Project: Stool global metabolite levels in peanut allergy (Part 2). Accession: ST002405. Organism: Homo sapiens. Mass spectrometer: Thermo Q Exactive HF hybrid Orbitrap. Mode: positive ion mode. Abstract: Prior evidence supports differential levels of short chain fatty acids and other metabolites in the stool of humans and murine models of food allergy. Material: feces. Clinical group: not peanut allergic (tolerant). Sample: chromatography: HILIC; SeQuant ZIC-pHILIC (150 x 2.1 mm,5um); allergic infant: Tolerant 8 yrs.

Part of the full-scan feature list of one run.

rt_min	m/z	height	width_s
15.71	163.133	1.6e5	20
15.71	131.448	1.4e5	20
15.71	146.081	1.4e5	13
15.71	202.922	1.3e5	6
15.73	171.113	1.9e5	23
15.73	261.227	1.3e5	14
15.73	257.148	1.1e5	34
15.75	153.100	4.3e5	15
15.75	165.102	2.1e5	20
15.75	152.128	2.0e5	18
15.75	89.108	1.7e5	24
15.78	104.088	3.2e5	9
15.80	153.102	1.6e5	30
15.82	131.476	3.4e5	4
15.82	114.113	2.5e5	11
15.82	236.185	1.9e5	57
15.82	123.092	1.4e5	9
15.82	72.045	1.2e5	15
15.84	104.127	3.2e5	23
15.84	131.102	2.7e5	24
15.84	114.114	2.5e5	27
15.84	162.076	1.2e5	6
15.86	131.172	2.6e5	18
15.88	354.283	2.0e5	37
15.88	131.064	1.9e5	13
15.90	168.946	1.9e5	28
15.90	171.150	1.5e5	27
15.90	162.076	1.3e5	9
15.92	171.113	1.5e5	9
15.92	242.148	1.1e5	24
15.94	146.081	2.0e5	30
15.94	123.092	1.2e5	16
15.96	136.097	1.1e5	32
15.99	136.097	1.3e5	10
16.03	238.154	3.2e5	19
16.05	147.113	5.1e5	25
16.05	309.164	2.7e5	51
16.05	168.030	1.3e5	71
16.09	260.196	4.0e5	8
16.11	161.129	2.4e5	25
16.11	122.072	2.3e5	10
16.15	260.197	4.9e5	19
16.17	302.172	1.3e5	24
16.21	138.092	1.5e5	14
16.21	302.169	1.3e5	25
16.24	253.155	5.5e5	21
16.24	309.167	2.5e5	48
16.28	122.072	4.4e5	9
16.28	146.082	1.3e5	21
16.28	131.090	1.2e5	5
16.32	135.092	1.3e5	18
16.34	171.113	2.3e5	40
16.36	227.140	2.1e5	37
16.36	169.098	1.3e5	31
16.36	166.108	1.2e5	25
16.36	144.048	1.1e5	35
16.41	234.078	2.5e5	52
16.41	213.099	1.5e5	45
16.47	266.114	1.9e5	40
16.52	135.092	2.5e5	29
16.52	213.099	1.7e5	33
16.59	253.155	2.4e5	20
16.59	162.077	1.9e5	70
16.59	123.092	1.7e5	30
16.59	169.098	1.1e5	16
16.61	104.071	6.5e5	257
16.70	90.092	5.5e5	67
16.74	202.922	1.2e5	40
16.82	238.156	1.4e5	22
16.89	88.076	3.3e5	43
17.02	182.103	6.1e5	24
17.02	215.655	2.6e5	14
17.04	168.946	3.7e5	76
17.04	215.655	2.3e5	14
17.04	213.099	1.4e5	14
17.07	164.129	1.2e5	20
17.09	152.092	2.0e5	25
17.09	236.183	1.5e5	64
17.11	97.992	2.8e5	82
17.11	137.984	2.0e5	16
17.13	152.128	5.3e5	21
17.13	146.981	3.0e5	167
17.13	144.618	1.5e5	21
17.13	161.129	1.4e5	17
17.15	102.092	4.0e5	26
17.15	169.098	1.5e5	39
17.15	180.102	1.3e5	54
17.17	116.071	1.8e5	76
17.24	209.129	4.3e5	20
17.28	298.188	2.1e5	12
17.35	328.187	6.2e5	18
17.37	177.124	5.4e5	17
17.37	243.134	4.8e5	16
17.37	225.123	1.2e5	8
17.37	207.072	1.1e5	21
17.39	128.071	1.4e5	32
17.48	70.066	1.9e5	9
17.48	225.123	1.5e5	21
17.50	207.098	1.9e5	17
17.52	155.079	4.2e5	19
